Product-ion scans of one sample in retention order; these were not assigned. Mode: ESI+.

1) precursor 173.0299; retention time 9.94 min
150.014:100.0 122.019:63.2 132.004:21.8 99.003:11.4 173.030:4.6 151.018:3.9 104.009:2.4 145.035:2.2 97.008:2.1

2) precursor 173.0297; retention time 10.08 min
150.014:100.0 122.019:62.4 132.004:21.7 99.003:10.9 151.018:4.3 173.030:4.0 145.035:2.7 97.008:2.2

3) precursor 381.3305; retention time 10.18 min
381.330:100.0 145.043:21.1 129.048:14.4 87.044:12.3 341.209:9.6 363.319:7.0 365.298:3.8 347.292:2.3 131.027:1.8 126.022:1.6 364.322:1.5 147.021:1.1 128.017:1.0 95.086:1.0 125.096:1.0 113.017:0.9 130.047:0.9 198.889:0.8 191.181:0.8 207.047:0.8 123.132:0.8

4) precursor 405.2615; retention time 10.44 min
365.136:100.0 405.258:86.7 184.889:16.6 149.023:11.5 91.054:11.1 365.206:3.6 252.876:3.3 400.302:2.5 356.727:2.4

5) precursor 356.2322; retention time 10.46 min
320.256:100.0 321.259:28.3 338.342:12.8 227.128:8.9 356.232:7.7 339.229:5.9 339.344:4.5 89.060:4.4 315.190:4.2 121.065:4.2 95.086:4.0 325.329:3.5 133.086:3.5

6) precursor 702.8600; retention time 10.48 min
226.952:100.0 158.964:51.7 90.977:35.9 362.927:23.4 294.938:5.2 430.916:2.3

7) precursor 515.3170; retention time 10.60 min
515.318:100.0 320.256:55.2 90.977:16.9 226.952:11.2 158.965:10.3 107.967:7.7 184.889:4.9 243.941:3.0 101.071:2.4 242.926:2.2 89.060:1.8 95.086:1.7 242.847:1.5 306.930:1.5 89.993:1.4 448.169:1.4 141.976:1.4 133.086:1.3 226.881:1.3 175.954:1.2 128.134:1.2

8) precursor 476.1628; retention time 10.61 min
476.163:100.0 318.240:85.3 348.251:46.9 334.234:31.6 236.126:28.9 319.244:23.1 178.084:17.9 349.255:13.0 278.172:10.8 220.131:7.0 341.208:5.8 178.120:5.2 222.146:4.5 335.240:4.5 357.226:3.9 89.060:3.9 94.027:3.2 278.715:3.2 218.758:3.0 237.130:3.0 118.959:2.9 279.735:2.9 81.019:2.8 183.065:2.8 90.977:2.5

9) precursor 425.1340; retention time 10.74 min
357.147:100.0 358.151:25.2 89.060:2.5

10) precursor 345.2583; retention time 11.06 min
156.138:100.0 100.075:7.6 90.977:6.9 157.142:5.9 305.245:5.2 331.215:4.9 91.926:4.7 95.086:4.1

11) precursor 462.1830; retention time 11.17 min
90.977:100.0 158.964:46.4 334.271:20.8 226.952:19.8 320.256:10.9 312.287:3.5 378.332:3.5 335.276:2.4

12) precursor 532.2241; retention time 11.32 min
532.225:100.0 374.303:84.1 107.967:46.1 158.965:41.1 90.977:40.6 226.951:36.7 404.314:33.2 375.306:30.5 306.204:29.7 243.942:22.9 292.188:22.8 248.162:21.2 390.297:19.9 175.954:6.6 405.316:6.6 234.148:5.8 206.152:4.7 374.259:4.6 391.300:4.1 293.192:3.8 355.945:3.3 219.060:3.0 146.110:2.6 76.061:2.6 78.045:2.3

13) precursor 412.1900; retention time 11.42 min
371.163:100.0 372.166:30.6 156.139:2.6 107.967:2.5

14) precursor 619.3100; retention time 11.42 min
619.308:100.0 499.360:14.4 500.362:7.1 539.353:1.2 90.976:1.0 239.087:1.0 225.083:1.0 91.927:0.9 187.098:0.9 346.422:0.8 87.044:0.8 360.150:0.8 114.917:0.7 129.000:0.7

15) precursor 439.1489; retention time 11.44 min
371.163:100.0 372.166:32.9 87.044:15.1 399.210:6.3 90.977:3.9 357.148:2.8 82.945:2.7

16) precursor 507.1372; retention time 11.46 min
371.163:100.0 372.166:28.5 439.151:6.7 90.977:5.7 107.967:3.1 82.945:3.1 218.920:2.8

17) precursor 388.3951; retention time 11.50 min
388.394:100.0 91.054:45.5 296.330:25.6 184.889:20.2 297.333:7.4 252.877:6.6 92.058:4.5 252.966:1.8 347.293:1.5 89.060:1.3 281.063:1.1

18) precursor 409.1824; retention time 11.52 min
172.115:100.0 116.053:77.9 204.088:21.9 173.119:12.2 117.056:4.8 89.042:4.3 205.090:2.6 128.143:2.2

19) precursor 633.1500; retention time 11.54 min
633.150:100.0 226.952:10.4 158.964:6.6 371.162:5.5 90.977:5.2 358.069:1.2 359.068:1.1 439.150:0.9 362.927:0.9 89.060:0.8 224.065:0.8 372.164:0.8 357.067:0.7 80.948:0.6 225.060:0.6 302.060:0.6 394.676:0.5 91.057:0.5 278.102:0.5 287.007:0.5

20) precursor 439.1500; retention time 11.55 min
371.163:100.0 372.166:31.2 87.044:10.8 399.201:4.2 90.977:2.6 82.945:2.5

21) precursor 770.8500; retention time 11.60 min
226.952:100.0 158.964:47.2 90.977:36.6 362.926:22.0 430.913:9.0 227.955:5.9 294.937:3.6

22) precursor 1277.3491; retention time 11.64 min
299.061:100.0 91.057:79.7 239.095:68.0 355.070:51.7 167.056:51.5 359.029:48.0 225.043:43.5 300.062:35.2 285.009:25.0 149.046:23.0 360.029:19.0 221.084:18.4 429.087:17.5 240.096:15.9 356.071:15.8 281.052:10.9 301.059:10.5 227.022:9.6 226.952:6.3 361.027:5.1 268.980:4.5 168.055:4.5 373.081:4.5 283.031:4.4 226.044:4.4 447.346:4.3 415.037:4.3 286.009:4.1 295.103:3.6 416.038:3.5 114.073:3.5 357.070:3.4 303.018:3.3 344.977:3.2 489.477:3.0 649.204:3.0

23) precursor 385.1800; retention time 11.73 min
385.179:100.0 324.327:5.8 107.967:5.0 90.977:4.8 104.008:3.5 147.014:3.1 181.949:2.8 325.329:2.8 87.977:2.7 78.927:2.5 80.948:2.5

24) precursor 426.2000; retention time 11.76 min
385.179:100.0 386.182:27.8 142.939:3.8 90.976:2.0

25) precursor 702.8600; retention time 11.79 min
226.952:100.0 158.964:47.8 90.977:35.3 362.926:23.3 294.938:5.5 430.913:5.1 87.044:3.6 227.955:3.2

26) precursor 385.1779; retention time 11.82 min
385.179:100.0 324.324:3.4 181.949:2.9 107.967:2.3 91.925:1.9 90.977:1.9 351.080:1.7

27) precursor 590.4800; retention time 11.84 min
590.477:100.0 386.181:18.8 348.251:12.3 387.181:11.6 209.079:8.9 90.977:7.2 158.964:6.4 489.318:5.7 349.255:2.8 226.952:2.2 454.169:2.1 559.361:1.9 349.163:1.9 461.322:1.7 122.953:1.7 423.862:1.5

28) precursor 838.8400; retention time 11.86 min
226.952:100.0 158.964:42.2 90.977:25.9 362.927:25.3 430.914:20.8 87.044:7.6 294.938:4.7 227.955:3.3

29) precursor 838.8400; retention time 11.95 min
226.952:100.0 158.964:40.5 90.977:25.4 362.927:23.7 430.914:15.9 87.044:7.8 294.938:4.6

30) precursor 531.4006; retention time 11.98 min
531.403:100.0 90.977:40.5 158.964:29.7 226.952:29.7 194.115:8.8 337.271:8.7 243.942:8.6 313.274:7.4 107.967:6.7 259.155:3.0 463.190:2.8 500.409:2.6 497.389:2.3 97.101:2.1 464.197:2.1 85.101:1.4 125.097:1.4 228.956:1.3 398.885:1.2 243.022:1.2

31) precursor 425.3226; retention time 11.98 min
385.179:100.0 425.323:34.6 357.147:6.9 90.977:3.5

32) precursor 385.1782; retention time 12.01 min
385.179:100.0 324.326:8.7 90.977:5.1 107.967:4.1 181.949:3.4 104.009:3.0 380.995:2.4 282.004:2.3

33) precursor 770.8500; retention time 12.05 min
226.952:100.0 158.964:45.5 90.977:36.5 362.926:22.0 430.914:11.2 294.938:4.5 227.955:4.4 363.929:2.1

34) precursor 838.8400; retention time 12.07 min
226.952:100.0 158.964:41.7 362.926:27.7 90.977:23.4 430.914:19.0 87.044:6.9 294.939:5.6 227.955:4.9 363.930:3.1

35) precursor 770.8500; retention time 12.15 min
226.952:100.0 158.964:54.8 90.977:38.4 362.927:24.4 430.914:10.4 227.955:5.4 294.938:4.7

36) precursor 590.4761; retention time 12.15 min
590.476:100.0 348.251:10.0 349.255:2.0 90.977:1.9 226.952:1.8 82.945:1.4 308.294:1.4 385.176:1.3 443.492:1.2 218.921:1.2 277.830:1.1 132.984:1.0

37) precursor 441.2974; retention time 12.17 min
441.297:100.0 87.044:23.4 129.988:11.6 170.030:9.5 91.925:7.7 123.042:6.1 245.867:5.2 95.031:4.8 78.060:4.3

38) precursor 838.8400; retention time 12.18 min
226.952:100.0 158.964:40.3 362.927:30.2 90.977:26.9 430.914:23.2 294.938:6.4 87.044:5.6 227.955:3.7 498.901:3.1 583.249:2.9

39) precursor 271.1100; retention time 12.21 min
135.003:100.0 230.140:78.4 231.124:25.0 162.998:21.3 254.248:15.9 148.087:13.4 90.976:11.1 124.087:6.5 149.071:4.2 189.115:4.0 184.888:3.8 100.076:3.7

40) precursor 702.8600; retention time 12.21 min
226.952:100.0 158.964:49.9 90.977:37.1 362.927:20.0 430.914:5.8 294.938:5.5 227.955:3.7 87.044:2.4

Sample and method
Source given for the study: environmental samples
Instrument: Q Exactive
Preparation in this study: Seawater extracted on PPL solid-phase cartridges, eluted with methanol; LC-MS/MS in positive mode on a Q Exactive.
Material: seawater dissolved organic matter
Extract: PPL solid-phase extraction
Method: positive mode
Dataset: Marine DOM Hawaii K-Bay Survey
Keywords: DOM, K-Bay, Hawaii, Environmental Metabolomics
